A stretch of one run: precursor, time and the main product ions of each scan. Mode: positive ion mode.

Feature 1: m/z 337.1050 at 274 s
  80.948; 7%
  123.115; 10%
  270.962; 11%
  337.103; 100%

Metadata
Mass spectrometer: Maxis II HD
Sample: run type: standard; material: eicosanoid lipid standards
Study: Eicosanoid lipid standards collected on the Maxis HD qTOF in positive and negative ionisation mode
